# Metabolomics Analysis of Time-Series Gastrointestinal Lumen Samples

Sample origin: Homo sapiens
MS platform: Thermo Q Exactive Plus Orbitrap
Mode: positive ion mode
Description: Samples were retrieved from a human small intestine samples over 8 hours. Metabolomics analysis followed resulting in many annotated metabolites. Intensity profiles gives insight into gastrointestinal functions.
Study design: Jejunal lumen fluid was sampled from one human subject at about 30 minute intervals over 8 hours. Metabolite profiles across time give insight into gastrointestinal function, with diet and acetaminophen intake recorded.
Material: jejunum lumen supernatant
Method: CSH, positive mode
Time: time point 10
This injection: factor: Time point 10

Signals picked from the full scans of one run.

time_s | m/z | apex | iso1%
55 | 540.309 | 5.3e5 | 25
55 | 270.317 | 4.1e5 | -
55 | 699.360 | 3.3e5 | 41
55 | 353.270 | 2.8e5 | 31
55 | 307.228 | 2.8e5 | -
55 | 564.308 | 2.2e5 | 44
55 | 393.263 | 1.8e5 | -
55 | 325.239 | 6.0e5 | 21
55 | 139.124 | 5.0e5 | -
55 | 214.149 | 4.9e5 | -
55 | 306.244 | 2.4e5 | 28
55 | 188.055 | 1.7e5 | -
55 | 334.275 | 1.4e5 | -
56 | 396.313 | 1.0e6 | 25
56 | 490.293 | 5.9e5 | 27
57 | 414.323 | 4.7e5 | 27
57 | 421.292 | 2.5e5 | -
57 | 356.281 | 2.4e5 | 14
57 | 448.329 | 2.0e5 | 17
58 | 480.311 | 1.7e5 | -
58 | 324.237 | 6.5e5 | -
58 | 293.212 | 1.7e5 | -
58 | 219.196 | 1.6e5 | -
58 | 328.250 | 1.4e5 | -
59 | 351.255 | 1.8e5 | -
59 | 420.313 | 1.7e5 | 31
60 | 438.323 | 1.6e5 | -
60 | 316.286 | 1.5e5 | -
60 | 294.208 | 2.2e5 | -
61 | 322.239 | 2.0e5 | -
61 | 200.202 | 1.9e5 | -
61 | 369.265 | 1.5e5 | -
61 | 493.402 | 1.4e5 | -
61 | 532.282 | 2.8e5 | -
61 | 584.296 | 2.2e5 | 30
61 | 391.247 | 2.1e5 | -
61 | 438.359 | 1.5e5 | -
62 | 384.312 | 3.0e5 | 34
62 | 446.328 | 3.0e5 | 32
62 | 512.337 | 2.8e5 | -
62 | 315.197 | 2.2e5 | -
63 | 123.579 | 6.0e5 | -
63 | 214.035 | 4.6e5 | -
63 | 123.582 | 4.2e5 | -
63 | 1269.712 | 2.6e5 | -
63 | 338.279 | 1.9e5 | -
63 | 785.328 | 1.5e5 | -
63 | 1194.695 | 1.0e6 | 64
63 | 386.328 | 5.2e5 | -
63 | 490.355 | 3.7e5 | -
63 | 369.349 | 3.6e5 | -
63 | 699.428 | 3.3e5 | -
63 | 267.173 | 2.8e5 | -
63 | 769.363 | 2.3e5 | -
63 | 1380.764 | 1.7e5 | -
63 | 123.830 | 1.6e5 | -
64 | 142.004 | 2.8e5 | 24
64 | 163.076 | 2.0e5 | -
64 | 293.176 | 1.7e5 | -
64 | 717.348 | 3.6e5 | 42
64 | 358.296 | 3.3e5 | -
64 | 499.329 | 3.2e5 | -
64 | 763.346 | 2.7e5 | 46
64 | 334.275 | 2.1e5 | -
64 | 238.254 | 1.6e5 | -
64 | 491.327 | 1.4e5 | -
65 | 1244.710 | 1.0e6 | 71
65 | 724.451 | 8.9e5 | 35
65 | 136.083 | 7.7e5 | -
65 | 337.275 | 7.0e5 | -
65 | 214.149 | 5.3e5 | -
65 | 136.086 | 5.1e5 | -
65 | 679.392 | 5.1e5 | 42
65 | 1379.760 | 3.2e5 | -
65 | 245.228 | 3.1e5 | -
65 | 661.383 | 3.0e5 | -
65 | 560.382 | 2.9e5 | -
65 | 388.214 | 2.4e5 | -
65 | 517.338 | 2.2e5 | -
65 | 141.139 | 1.7e5 | -
65 | 136.337 | 1.5e5 | -
65 | 343.155 | 1.5e5 | -
65 | 263.238 | 1.1e6 | -
65 | 130.083 | 8.9e5 | -
65 | 640.348 | 8.6e5 | -
65 | 130.086 | 5.8e5 | -
65 | 184.074 | 4.8e5 | -
65 | 538.309 | 3.0e5 | -
65 | 130.334 | 2.7e5 | -
65 | 136.334 | 2.3e5 | -
65 | 1063.677 | 2.1e5 | -
65 | 174.102 | 1.8e5 | -
65 | 548.346 | 1.4e5 | -
65 | 532.350 | 7.1e5 | 32
65 | 396.312 | 5.9e5 | 30
65 | 214.146 | 5.3e5 | -
65 | 1268.710 | 3.5e5 | -
65 | 142.083 | 2.7e5 | -
65 | 1087.675 | 2.2e5 | -
65 | 1085.659 | 2.0e5 | 57
65 | 142.086 | 1.9e5 | -
65 | 544.570 | 1.8e5 | -
65 | 502.330 | 1.7e5 | -
66 | 135.102 | 5.7e5 | -
66 | 610.312 | 2.3e5 | -
66 | 1061.660 | 1.8e5 | 77
66 | 558.297 | 2.5e5 | -
66 | 214.071 | 2.2e5 | -
66 | 196.181 | 1.6e5 | -
67 | 139.124 | 5.0e5 | -
67 | 641.352 | 3.0e5 | -
67 | 606.299 | 2.1e5 | -
67 | 1109.660 | 2.0e5 | 52
67 | 220.935 | 1.8e5 | -
68 | 395.278 | 6.2e5 | 25
68 | 376.226 | 3.8e5 | 31
68 | 418.354 | 3.2e5 | -
68 | 335.127 | 2.3e5 | -
68 | 288.923 | 2.2e5 | -
68 | 393.263 | 8.2e5 | -
68 | 313.145 | 7.4e5 | 21
68 | 149.024 | 6.8e5 | -
68 | 331.168 | 4.7e5 | -
68 | 436.344 | 2.5e5 | -
68 | 582.298 | 2.4e5 | -
68 | 467.279 | 2.0e5 | -
68 | 242.122 | 2.0e5 | -
68 | 1268.708 | 1.9e5 | -
68 | 434.350 | 1.7e5 | -
68 | 634.312 | 1.7e5 | -
68 | 224.202 | 1.7e5 | -
68 | 187.058 | 1.6e5 | -
68 | 350.268 | 1.4e5 | -
69 | 416.339 | 8.2e5 | 31
69 | 300.291 | 8.0e5 | 20
69 | 717.348 | 5.1e5 | -
69 | 1182.696 | 4.2e5 | 64
69 | 236.169 | 3.5e5 | -
69 | 279.233 | 2.5e5 | -
69 | 769.363 | 2.2e5 | 43
69 | 411.274 | 1.8e5 | -
69 | 310.275 | 1.7e5 | -
69 | 1270.719 | 1.5e5 | -
69 | 328.286 | 9.1e5 | 23
69 | 353.270 | 7.6e5 | 26
69 | 142.997 | 2.0e5 | -
69 | 175.341 | 1.6e5 | -
69 | 180.103 | 1.5e5 | -
69 | 628.295 | 1.5e5 | -
70 | 263.238 | 9.9e5 | 21
70 | 136.083 | 6.3e5 | -
70 | 216.095 | 5.7e5 | -
70 | 245.228 | 4.2e5 | -
70 | 136.086 | 4.1e5 | -
70 | 763.346 | 3.3e5 | 48
70 | 1379.760 | 2.1e5 | 72
70 | 120.579 | 2.0e5 | -
70 | 120.582 | 1.5e5 | -
70 | 724.451 | 1.1e6 | 39
70 | 537.305 | 9.0e5 | 34
70 | 532.350 | 7.8e5 | 34
70 | 337.275 | 4.5e5 | -
70 | 485.290 | 3.7e5 | -
70 | 679.392 | 3.5e5 | 47
70 | 242.285 | 2.8e5 | -
70 | 517.339 | 2.5e5 | -
70 | 592.341 | 2.1e5 | -
70 | 136.334 | 2.0e5 | -
70 | 174.102 | 1.8e5 | -
70 | 544.117 | 1.7e5 | -
70 | 508.342 | 6.5e5 | 39
70 | 520.567 | 2.9e5 | -
70 | 277.217 | 2.8e5 | -
70 | 1063.676 | 2.7e5 | -
70 | 560.382 | 2.7e5 | 31
71 | 130.086 | 1.0e6 | -
71 | 318.302 | 8.8e5 | 22
71 | 214.103 | 8.3e5 | -
71 | 295.228 | 5.4e5 | -
71 | 1039.677 | 4.4e5 | 48
71 | 130.334 | 4.4e5 | -
71 | 520.557 | 4.2e5 | -
71 | 371.281 | 4.1e5 | -
71 | 564.380 | 2.9e5 | -
71 | 130.337 | 2.7e5 | -
71 | 520.116 | 2.4e5 | -
71 | 434.268 | 2.3e5 | -
71 | 394.266 | 2.0e5 | -
71 | 1056.641 | 1.9e5 | 39
71 | 628.349 | 1.7e5 | -
71 | 1085.659 | 1.5e5 | -
71 | 466.295 | 4.3e5 | 17
71 | 520.128 | 3.7e5 | -
71 | 604.294 | 2.5e5 | -
71 | 269.249 | 2.2e5 | -
72 | 214.081 | 8.3e5 | -
72 | 558.297 | 4.2e5 | 36
72 | 610.312 | 4.1e5 | 35
72 | 1061.660 | 3.8e5 | 82
72 | 386.328 | 3.2e5 | 37
